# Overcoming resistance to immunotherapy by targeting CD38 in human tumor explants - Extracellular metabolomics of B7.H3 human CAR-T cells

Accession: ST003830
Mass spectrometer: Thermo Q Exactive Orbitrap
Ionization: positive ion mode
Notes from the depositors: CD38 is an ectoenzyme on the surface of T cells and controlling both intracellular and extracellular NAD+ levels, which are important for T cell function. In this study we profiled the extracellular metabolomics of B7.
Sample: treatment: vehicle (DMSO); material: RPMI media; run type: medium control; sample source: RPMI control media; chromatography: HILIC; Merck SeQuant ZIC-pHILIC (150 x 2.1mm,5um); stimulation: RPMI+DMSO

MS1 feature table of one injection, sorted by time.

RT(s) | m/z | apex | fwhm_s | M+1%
206 | 255.034 | 4.1e5 | 12 | -
207 | 326.125 | 2.0e6 | 8 | 13
207 | 232.082 | 1.9e6 | 23 | 12
207 | 88.076 | 1.7e6 | 23 | -
207 | 272.060 | 1.6e6 | 10 | -
207 | 268.118 | 1.0e6 | 24 | -
207 | 301.103 | 6.9e5 | 27 | -
207 | 325.129 | 5.5e5 | 8 | -
207 | 430.099 | 5.3e5 | 9 | -
207 | 160.133 | 5.2e5 | 19 | -
207 | 217.071 | 4.6e5 | 21 | -
207 | 271.064 | 4.6e5 | 10 | -
207 | 254.064 | 4.6e5 | 14 | -
209 | 343.131 | 2.2e6 | 12 | 15
209 | 221.103 | 1.6e6 | 17 | -
209 | 153.066 | 1.0e6 | 51 | -
209 | 216.069 | 8.2e5 | 22 | -
209 | 342.134 | 5.0e5 | 10 | -
209 | 265.118 | 4.0e5 | 24 | -
210 | 151.098 | 3.1e6 | 5 | -
210 | 122.071 | 3.0e6 | 5 | -
210 | 110.071 | 2.7e6 | 5 | -
210 | 154.098 | 2.4e6 | 5 | -
210 | 156.077 | 2.1e6 | 8 | -
210 | 179.093 | 2.1e6 | 5 | -
210 | 163.098 | 1.9e6 | 5 | -
210 | 152.082 | 1.9e6 | 5 | -
210 | 155.093 | 1.7e6 | 6 | -
210 | 125.082 | 1.7e6 | 5 | -
210 | 193.109 | 1.7e6 | 5 | -
210 | 138.066 | 1.6e6 | 5 | -
210 | 149.082 | 1.6e6 | 5 | -
210 | 128.082 | 1.6e6 | 5 | -
210 | 126.103 | 1.5e6 | 6 | -
210 | 123.067 | 1.4e6 | 5 | -
210 | 181.109 | 1.4e6 | 5 | -
210 | 139.098 | 1.4e6 | 6 | -
210 | 169.109 | 1.4e6 | 7 | -
210 | 150.103 | 1.3e6 | 5 | -
210 | 114.066 | 1.3e6 | 5 | -
210 | 168.113 | 1.3e6 | 5 | -
210 | 194.104 | 1.2e6 | 7 | -
210 | 175.098 | 1.2e6 | 5 | -
210 | 164.093 | 1.2e6 | 5 | -
210 | 220.119 | 1.2e6 | 6 | -
210 | 117.066 | 1.1e6 | 6 | -
210 | 139.087 | 1.1e6 | 22 | -
210 | 165.077 | 1.1e6 | 5 | -
210 | 202.109 | 1.1e6 | 5 | -
210 | 165.114 | 1.1e6 | 5 | -
210 | 138.103 | 1.0e6 | 5 | -
210 | 115.087 | 1.0e6 | 6 | -
210 | 206.104 | 1.0e6 | 6 | -
210 | 208.119 | 9.8e5 | 8 | -
210 | 168.077 | 9.5e5 | 5 | -
210 | 152.093 | 9.5e5 | 90 | -
210 | 177.114 | 9.3e5 | 8 | -
210 | 178.109 | 9.1e5 | 8 | -
210 | 154.061 | 9.1e5 | 19 | -
210 | 141.077 | 9.0e5 | 7 | -
210 | 232.119 | 8.9e5 | 7 | -
210 | 176.093 | 8.8e5 | 5 | -
210 | 218.103 | 8.8e5 | 5 | -
210 | 191.093 | 8.7e5 | 6 | -
210 | 205.109 | 8.6e5 | 7 | -
210 | 195.088 | 8.1e5 | 6 | -
210 | 131.082 | 8.1e5 | 7 | -
210 | 217.120 | 7.9e5 | 8 | -
210 | 223.119 | 7.9e5 | 9 | -
210 | 134.071 | 7.9e5 | 9 | -
210 | 111.092 | 7.7e5 | 5 | -
210 | 144.113 | 7.7e5 | 6 | -
210 | 120.056 | 7.5e5 | 13 | -
210 | 142.061 | 7.2e5 | 10 | -
210 | 142.098 | 7.2e5 | 6 | -
210 | 178.098 | 7.0e5 | 22 | -
210 | 129.102 | 6.9e5 | 5 | -
210 | 259.129 | 6.4e5 | 19 | -
210 | 195.124 | 6.3e5 | 6 | -
210 | 269.113 | 6.0e5 | 31 | -
210 | 189.114 | 5.9e5 | 7 | -
210 | 216.124 | 5.7e5 | 5 | -
210 | 210.088 | 5.2e5 | 47 | -
210 | 177.077 | 5.0e5 | 6 | -
210 | 180.113 | 4.8e5 | 7 | -
210 | 286.140 | 4.0e5 | 31 | -
211 | 121.076 | 8.8e5 | 26 | -
211 | 233.092 | 6.7e5 | 22 | -
212 | 222.097 | 3.0e6 | 16 | 11
212 | 85.076 | 1.6e6 | 5 | -
212 | 103.087 | 7.1e5 | 8 | -
212 | 120.068 | 6.6e5 | 14 | -
212 | 274.092 | 6.3e5 | 19 | -
212 | 184.133 | 5.7e5 | 15 | -
212 | 286.104 | 4.6e5 | 19 | -
212 | 204.066 | 3.9e5 | 21 | -
213 | 242.114 | 2.9e6 | 37 | -
213 | 98.071 | 2.3e6 | 8 | -
213 | 101.071 | 1.9e6 | 5 | -
213 | 289.103 | 1.6e6 | 16 | -
213 | 150.066 | 9.0e5 | 13 | -
213 | 144.066 | 7.7e5 | 21 | -
213 | 186.090 | 7.5e5 | 15 | -
213 | 200.103 | 5.3e5 | 23 | -
214 | 188.092 | 9.8e5 | 16 | -
214 | 142.050 | 8.4e5 | 26 | -
216 | 184.061 | 3.3e6 | 15 | 11
216 | 109.076 | 2.4e6 | 17 | -
216 | 377.146 | 2.2e6 | 24 | 21
216 | 185.103 | 5.6e5 | 15 | -
217 | 137.046 | 5.3e5 | 14 | -
218 | 98.071 | 3.3e6 | 5 | -
218 | 101.071 | 2.7e6 | 5 | -
218 | 187.060 | 2.4e6 | 14 | -
218 | 245.066 | 2.0e6 | 13 | 12
218 | 97.076 | 1.7e6 | 5 | -
218 | 169.050 | 8.4e5 | 16 | -
218 | 120.045 | 6.0e5 | 17 | -
219 | 143.082 | 3.1e6 | 6 | -
219 | 86.060 | 1.1e6 | 30 | -
219 | 142.086 | 6.2e5 | 22 | -
219 | 229.118 | 5.8e5 | 27 | -
219 | 144.928 | 4.7e5 | 95 | -
220 | 124.076 | 3.1e6 | 6 | 13
220 | 145.072 | 2.3e6 | 14 | -
220 | 362.152 | 9.8e5 | 12 | -
220 | 182.045 | 9.2e5 | 13 | -
220 | 116.046 | 9.2e5 | 10 | -
220 | 114.068 | 7.2e5 | 10 | -
220 | 138.019 | 4.8e5 | 12 | -
220 | 121.040 | 4.8e5 | 17 | -
220 | 215.054 | 3.8e5 | 13 | -
221 | 283.104 | 9.7e5 | 19 | -
221 | 118.065 | 7.9e5 | 19 | -
222 | 118.123 | 1.3e6 | 16 | -
222 | 106.065 | 5.6e5 | 15 | -
222 | 74.097 | 4.2e5 | 159 | -
222 | 207.018 | 4.2e5 | 90 | -
224 | 151.062 | 3.3e6 | 19 | 13
224 | 195.077 | 2.7e6 | 32 | -
224 | 346.145 | 2.3e6 | 13 | -
224 | 273.059 | 1.1e6 | 14 | -
224 | 195.081 | 1.1e6 | 16 | -
224 | 214.088 | 8.2e5 | 12 | -
224 | 235.069 | 7.8e5 | 13 | -
224 | 283.122 | 4.5e5 | 73 | -
225 | 99.055 | 2.1e6 | 10 | -
225 | 97.076 | 1.8e6 | 6 | -
225 | 137.082 | 1.7e6 | 5 | -
225 | 102.066 | 9.9e5 | 12 | -
225 | 115.087 | 9.3e5 | 5 | -
225 | 137.071 | 9.0e5 | 31 | -
225 | 145.097 | 8.0e5 | 8 | -
225 | 130.098 | 5.4e5 | 3 | -
225 | 193.097 | 3.8e5 | 17 | -
226 | 111.055 | 3.5e6 | 17 | -
226 | 170.089 | 3.4e6 | 13 | -
226 | 127.050 | 1.7e6 | 7 | -
226 | 152.077 | 4.6e5 | 14 | -
227 | 307.097 | 1.2e6 | 10 | -
227 | 162.055 | 9.9e5 | 14 | -
227 | 286.071 | 6.8e5 | 19 | -
227 | 247.144 | 4.8e5 | 15 | -
227 | 376.142 | 3.9e5 | 23 | -
228 | 131.034 | 2.9e6 | 10 | -
228 | 85.076 | 1.3e6 | 5 | -
228 | 235.008 | 4.5e5 | 9 | -
228 | 269.046 | 4.2e5 | 5 | -
229 | 168.066 | 2.6e6 | 21 | 10
229 | 237.048 | 4.4e5 | 12 | -
229 | 385.132 | 4.0e5 | 31 | -
231 | 249.123 | 1.6e6 | 20 | -
231 | 144.102 | 1.4e6 | 29 | -
231 | 144.085 | 8.1e5 | 16 | -
231 | 230.139 | 4.5e5 | 35 | -
232 | 81.045 | 1.0e6 | 59 | -
232 | 434.137 | 6.9e5 | 14 | -
232 | 75.055 | 6.2e5 | 10 | -
233 | 127.050 | 2.9e6 | 14 | -
233 | 124.039 | 1.4e6 | 24 | -
233 | 150.055 | 1.0e6 | 19 | -
233 | 218.046 | 4.7e5 | 19 | -
234 | 186.076 | 3.1e6 | 15 | 11
234 | 170.092 | 2.2e6 | 21 | -
234 | 244.129 | 1.9e6 | 19 | -
234 | 216.087 | 1.9e6 | 21 | -
234 | 116.071 | 1.2e6 | 28 | -
234 | 155.045 | 8.3e5 | 16 | -
234 | 197.056 | 6.8e5 | 15 | -
234 | 188.128 | 5.0e5 | 49 | -
235 | 196.064 | 3.5e6 | 19 | -
235 | 231.098 | 2.5e6 | 29 | 11
235 | 384.129 | 1.8e6 | 38 | -
235 | 296.124 | 1.2e6 | 32 | 20
235 | 343.064 | 1.1e6 | 33 | -
235 | 174.076 | 1.1e6 | 22 | -
235 | 234.077 | 1.0e6 | 38 | -
235 | 272.077 | 5.3e5 | 20 | -
235 | 123.067 | 4.0e5 | 6 | -
236 | 310.113 | 7.8e5 | 15 | -
236 | 357.088 | 7.6e5 | 29 | -
236 | 214.155 | 6.9e5 | 23 | -
236 | 152.093 | 5.6e5 | 9 | -
236 | 180.077 | 4.8e5 | 28 | -
236 | 220.082 | 4.6e5 | 16 | -
236 | 357.146 | 4.2e5 | 13 | -
238 | 137.046 | 1.7e6 | 5 | -
238 | 343.113 | 1.7e6 | 30 | -
238 | 209.102 | 1.1e6 | 34 | -
238 | 152.047 | 5.3e5 | 140 | -
238 | 222.079 | 5.0e5 | 22 | -
239 | 190.108 | 2.2e6 | 50 | -
239 | 158.081 | 1.0e6 | 32 | -
239 | 175.083 | 9.1e5 | 13 | -
239 | 194.085 | 5.9e5 | 43 | -
239 | 186.113 | 4.8e5 | 24 | -
240 | 215.066 | 2.5e6 | 23 | 9
240 | 197.129 | 1.7e6 | 20 | -
240 | 297.054 | 4.7e5 | 20 | -
241 | 149.071 | 1.6e6 | 24 | -
241 | 196.060 | 1.3e6 | 22 | -
241 | 197.064 | 6.7e5 | 15 | -
241 | 243.061 | 6.0e5 | 24 | -
241 | 212.056 | 5.5e5 | 21 | -
242 | 137.082 | 2.5e6 | 12 | -
242 | 122.071 | 1.9e6 | 14 | -
242 | 151.098 | 1.6e6 | 13 | -
242 | 136.087 | 1.5e6 | 5 | -
242 | 154.098 | 1.4e6 | 10 | -
242 | 152.082 | 1.3e6 | 27 | -
242 | 163.098 | 1.3e6 | 14 | -
242 | 139.087 | 1.3e6 | 24 | -
242 | 301.041 | 1.2e6 | 28 | -
242 | 128.071 | 1.2e6 | 43 | -
242 | 217.082 | 9.4e5 | 23 | -
242 | 148.087 | 7.7e5 | 15 | -
242 | 114.055 | 7.6e5 | 29 | -
242 | 206.103 | 6.7e5 | 12 | -
242 | 191.093 | 5.6e5 | 16 | -
242 | 169.109 | 5.0e5 | 17 | -
242 | 176.093 | 5.0e5 | 18 | -
242 | 295.033 | 4.8e5 | 24 | -
242 | 161.082 | 4.7e5 | 18 | -
242 | 126.103 | 4.6e5 | 18 | -
242 | 214.119 | 4.5e5 | 29 | -
242 | 231.084 | 4.4e5 | 32 | -
242 | 134.071 | 4.2e5 | 21 | -
243 | 154.050 | 1.0e6 | 25 | -
244 | 280.062 | 1.4e6 | 24 | 15
244 | 283.064 | 5.5e5 | 27 | -
244 | 335.133 | 4.3e5 | 21 | -
244 | 141.077 | 4.2e5 | 12 | -
246 | 338.105 | 1.3e6 | 25 | -
246 | 257.128 | 1.1e6 | 40 | -
246 | 151.087 | 7.6e5 | 30 | -
246 | 444.142 | 6.5e5 | 22 | -
246 | 257.091 | 6.3e5 | 24 | -
246 | 260.076 | 5.2e5 | 29 | -
246 | 142.098 | 3.8e5 | 25 | -
247 | 230.066 | 3.2e6 | 15 | 10
247 | 229.082 | 2.3e6 | 16 | 12
247 | 381.155 | 1.3e6 | 36 | -
247 | 214.091 | 1.2e6 | 37 | -
247 | 490.176 | 8.2e5 | 43 | 36
247 | 140.107 | 7.1e5 | 18 | -
247 | 410.138 | 6.8e5 | 42 | 27
247 | 291.116 | 5.9e5 | 32 | -
248 | 98.071 | 2.5e6 | 10 | -
248 | 140.082 | 2.1e6 | 14 | -
248 | 179.093 | 1.9e6 | 16 | -
248 | 284.060 | 1.7e6 | 28 | -
248 | 213.098 | 1.4e6 | 42 | -
248 | 227.103 | 1.3e6 | 38 | -
248 | 254.063 | 1.1e6 | 13 | -
248 | 117.066 | 6.9e5 | 15 | -
248 | 482.215 | 6.2e5 | 42 | -
248 | 165.077 | 6.0e5 | 13 | -
248 | 241.082 | 4.5e5 | 35 | -
248 | 189.114 | 3.7e5 | 15 | -
249 | 162.076 | 2.3e6 | 31 | 9
249 | 226.119 | 1.6e6 | 30 | -
249 | 335.123 | 7.5e5 | 29 | -
249 | 258.074 | 5.8e5 | 35 | -
249 | 229.056 | 4.5e5 | 27 | -
250 | 140.071 | 5.3e5 | 33 | -
250 | 169.134 | 4.5e5 | 37 | -
251 | 114.091 | 2.2e6 | 38 | 9
251 | 120.066 | 2.1e6 | 32 | -
251 | 258.108 | 1.5e6 | 17 | -
251 | 97.076 | 1.0e6 | 13 | -
251 | 100.076 | 7.0e5 | 32 | -
251 | 152.093 | 6.1e5 | 35 | -
251 | 340.114 | 5.5e5 | 41 | -
251 | 319.114 | 5.2e5 | 13 | -
251 | 145.097 | 4.8e5 | 10 | -
251 | 86.096 | 4.4e5 | 31 | -
251 | 484.211 | 4.4e5 | 23 | -
251 | 87.055 | 4.4e5 | 18 | -
253 | 481.212 | 2.3e6 | 40 | -
253 | 180.095 | 1.1e6 | 24 | -
253 | 206.083 | 7.6e5 | 29 | -
253 | 147.088 | 5.6e5 | 15 | -
253 | 472.110 | 4.5e5 | 13 | -
254 | 445.126 | 9.9e5 | 14 | -
255 | 228.196 | 1.3e6 | 147 | -
255 | 490.121 | 7.4e5 | 10 | -
255 | 169.070 | 3.8e5 | 14 | -
255 | 465.133 | 3.7e5 | 26 | -
256 | 194.081 | 9.3e5 | 27 | -
256 | 203.053 | 7.8e5 | 13 | -
256 | 307.026 | 4.7e5 | 13 | -
256 | 271.113 | 4.5e5 | 15 | -
256 | 367.139 | 4.2e5 | 17 | -
257 | 302.071 | 1.7e6 | 15 | -
257 | 368.136 | 1.5e6 | 13 | 14
257 | 386.146 | 1.2e6 | 10 | -
257 | 180.080 | 7.9e5 | 14 | -
257 | 217.104 | 6.7e5 | 15 | -
257 | 224.013 | 6.2e5 | 29 | -
257 | 181.084 | 6.2e5 | 28 | -
257 | 301.074 | 5.2e5 | 13 | -
257 | 160.097 | 5.0e5 | 32 | -
257 | 203.082 | 4.6e5 | 41 | -
257 | 143.075 | 4.5e5 | 5 | -
257 | 331.130 | 4.5e5 | 14 | -
257 | 489.124 | 3.8e5 | 6 | -
258 | 250.092 | 1.9e6 | 21 | 8
258 | 532.197 | 1.4e6 | 20 | 34
258 | 275.139 | 7.0e5 | 33 | -
258 | 126.074 | 6.9e5 | 17 | -
258 | 146.045 | 4.3e5 | 13 | -
259 | 408.167 | 6.2e5 | 13 | -
259 | 407.184 | 4.1e5 | 17 | -
262 | 332.112 | 5.4e5 | 22 | -
263 | 144.079 | 8.0e5 | 15 | -
264 | 155.082 | 2.8e6 | 14 | 9
264 | 134.027 | 1.9e6 | 15 | -
264 | 230.114 | 1.8e6 | 16 | -
264 | 353.135 | 1.5e6 | 24 | -
264 | 136.062 | 1.4e6 | 14 | -
264 | 440.149 | 1.3e6 | 40 | -
264 | 329.093 | 1.2e6 | 17 | -
264 | 228.087 | 1.2e6 | 38 | -
264 | 312.105 | 1.1e6 | 12 | -
264 | 107.060 | 1.1e6 | 18 | -
264 | 353.146 | 7.5e5 | 16 | -
264 | 347.083 | 7.2e5 | 21 | -
264 | 134.118 | 7.2e5 | 17 | -
264 | 481.176 | 6.9e5 | 26 | -
264 | 124.063 | 4.6e5 | 9 | -
264 | 259.129 | 4.6e5 | 25 | -
264 | 661.236 | 3.9e5 | 14 | -
265 | 126.055 | 2.8e6 | 17 | -
265 | 727.208 | 2.5e6 | 17 | 40
265 | 311.123 | 1.9e6 | 22 | -
265 | 222.087 | 1.1e6 | 24 | -
265 | 297.108 | 1.1e6 | 26 | -
265 | 246.114 | 1.0e6 | 13 | -
265 | 298.103 | 9.9e5 | 28 | -
265 | 231.149 | 7.8e5 | 30 | -
265 | 254.114 | 6.8e5 | 15 | -
265 | 353.087 | 6.8e5 | 18 | -
265 | 252.090 | 6.3e5 | 13 | -
265 | 271.093 | 5.6e5 | 20 | -
266 | 202.108 | 2.4e6 | 17 | 9
266 | 597.205 | 2.4e6 | 9 | 38
266 | 204.087 | 1.8e6 | 23 | -
266 | 174.058 | 1.6e6 | 22 | -
266 | 353.099 | 1.6e6 | 22 | -
266 | 324.092 | 1.4e6 | 13 | -
266 | 146.118 | 1.4e6 | 24 | -
266 | 263.121 | 9.9e5 | 16 | -
266 | 184.108 | 9.7e5 | 20 | -
266 | 217.064 | 9.5e5 | 15 | -
266 | 184.097 | 9.2e5 | 17 | -
266 | 187.071 | 8.0e5 | 10 | -
266 | 210.134 | 7.0e5 | 16 | -
266 | 159.092 | 5.3e5 | 40 | -
266 | 166.050 | 5.2e5 | 10 | -
266 | 353.296 | 4.3e5 | 17 | -
267 | 397.081 | 1.3e6 | 59 | 20
267 | 467.196 | 1.1e6 | 14 | -
267 | 267.077 | 7.0e5 | 16 | -
267 | 244.118 | 5.6e5 | 8 | -
267 | 130.065 | 4.8e5 | 5 | -
267 | 221.092 | 4.7e5 | 6 | -
267 | 292.129 | 4.7e5 | 14 | -
267 | 352.940 | 4.5e5 | 29 | -
267 | 157.061 | 4.4e5 | 8 | -
269 | 261.108 | 1.2e6 | 21 | -
269 | 162.039 | 4.9e5 | 22 | -
270 | 403.183 | 2.2e6 | 9 | 17
270 | 214.071 | 1.4e6 | 22 | -
270 | 550.198 | 1.0e6 | 13 | -
270 | 267.109 | 4.1e5 | 8 | -
271 | 86.071 | 1.9e6 | 6 | -
271 | 114.099 | 1.5e6 | 3 | -
271 | 247.091 | 5.4e5 | 13 | -
272 | 114.060 | 2.3e6 | 9 | -
272 | 173.092 | 1.3e6 | 22 | -
